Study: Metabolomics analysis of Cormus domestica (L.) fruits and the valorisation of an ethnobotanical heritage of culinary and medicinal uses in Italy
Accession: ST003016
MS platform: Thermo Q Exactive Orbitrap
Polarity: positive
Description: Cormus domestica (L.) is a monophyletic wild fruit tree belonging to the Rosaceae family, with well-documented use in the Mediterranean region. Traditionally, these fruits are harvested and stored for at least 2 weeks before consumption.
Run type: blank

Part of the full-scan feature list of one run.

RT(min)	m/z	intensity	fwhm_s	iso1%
12.13	199.0576	2.8e5	4	-
12.13	287.1325	2.8e5	1	-
12.13	362.2409	2.8e5	7	-
12.13	215.0886	2.7e5	3	-
12.14	155.0009	3.8e5	40	-
12.14	245.1284	3.6e5	34	-
12.14	157.0019	3.2e5	4	-
12.14	202.9458	3.1e5	9	-
12.14	395.2769	3.0e5	3	-
12.14	132.1018	2.9e5	10	-
12.14	123.0501	2.6e5	8	-
12.14	135.9925	2.6e5	5	-
12.14	477.4273	7.6e5	2	-
12.14	219.0264	3.2e5	6	-
12.14	286.9589	3.2e5	11	-
12.14	288.9894	3.0e5	3	-
12.14	196.0138	2.9e5	2	-
12.14	127.0728	2.5e5	3	-
12.15	218.9196	2.9e5	5	-
12.16	243.2873	3.4e5	3	-
12.16	262.9924	3.1e5	3	-
12.16	162.0300	2.6e5	4	-
12.16	149.0181	7.0e5	9	-
12.16	659.5218	7.0e5	3	48
12.16	209.0782	6.7e5	122	-
12.16	135.9998	3.3e5	11	-
12.16	125.0959	3.2e5	3	-
12.16	123.0552	2.9e5	7	-
12.16	326.9033	2.8e5	4	-
12.16	150.9687	2.7e5	8	-
12.16	101.0031	2.7e5	3	-
12.17	89.1153	8.3e5	122	-
12.17	298.1997	3.3e5	8	-
12.17	517.3705	3.1e5	5	-
12.17	306.9320	3.0e5	3	-
12.17	98.9612	2.8e5	3	-
12.17	133.0304	4.5e5	14	-
12.17	74.0680	3.7e5	25	-
12.17	378.8541	2.6e5	3	-
12.18	120.1018	1.0e6	127	-
12.18	287.1325	3.4e5	11	-
12.18	129.0031	2.6e5	3	-
12.18	155.0676	3.6e5	3	-
12.18	147.0501	3.1e5	4	-
12.18	381.2974	3.0e5	8	-
12.18	313.9565	2.7e5	4	-
12.18	314.9311	2.7e5	2	-
12.19	83.0102	3.3e5	9	-
12.19	271.1515	3.2e5	5	-
12.19	430.2433	2.6e5	2	-
12.19	255.1490	4.7e5	37	-
12.19	393.2095	2.8e5	1	-
12.19	289.1773	2.6e5	2	-
12.20	159.9671	3.5e5	7	-
12.20	125.1072	3.3e5	5	-
12.20	338.1665	3.2e5	3	-
12.20	152.0083	3.0e5	3	-
12.21	213.0730	2.5e5	3	-
12.21	758.2218	8.9e5	2	66
12.21	265.1795	4.0e5	89	-
12.22	283.1514	4.7e5	55	-
12.22	306.8945	3.8e5	37	-
12.22	763.1767	3.3e5	1	-
12.22	108.9260	3.2e5	9	-
12.22	115.0752	3.2e5	7	-
12.22	162.9499	2.8e5	4	-
12.22	223.0488	2.7e5	3	-
12.22	571.4330	3.8e5	2	-
12.22	337.2712	3.3e5	23	-
12.22	518.8474	3.1e5	5	-
12.22	337.1984	3.1e5	11	-
12.23	203.0582	3.8e5	9	-
12.23	231.0838	2.7e5	4	-
12.24	75.0997	1.4e6	122	-
12.24	328.8999	2.9e5	11	-
12.24	125.0960	2.6e5	5	-
12.24	132.1018	2.6e5	3	-
12.25	569.4533	1.1e6	2	37
12.25	181.0832	9.9e5	130	-
12.25	129.0031	2.8e5	3	-
12.26	315.1778	4.8e5	46	-
12.26	281.1359	3.9e5	13	-
12.26	85.0759	2.9e5	3	-
12.26	128.0692	2.8e5	5	-
12.26	238.8839	2.7e5	1	-
12.26	338.1664	3.5e5	2	-
12.26	121.0527	3.4e5	13	-
12.26	241.0679	3.0e5	8	-
12.26	262.9924	2.9e5	4	-
12.27	149.0230	1.8e6	2	-
12.27	141.9584	6.8e5	3	-
12.27	351.2503	4.2e5	57	-
12.27	265.1409	3.2e5	14	-
12.27	218.9196	3.1e5	9	-
12.28	249.1095	3.6e5	10	-
12.28	282.0476	3.1e5	3	-
12.28	90.9794	2.9e5	4	-
12.28	223.0488	2.9e5	3	-
12.28	179.0675	2.9e5	8	-
12.28	518.8474	2.8e5	4	-
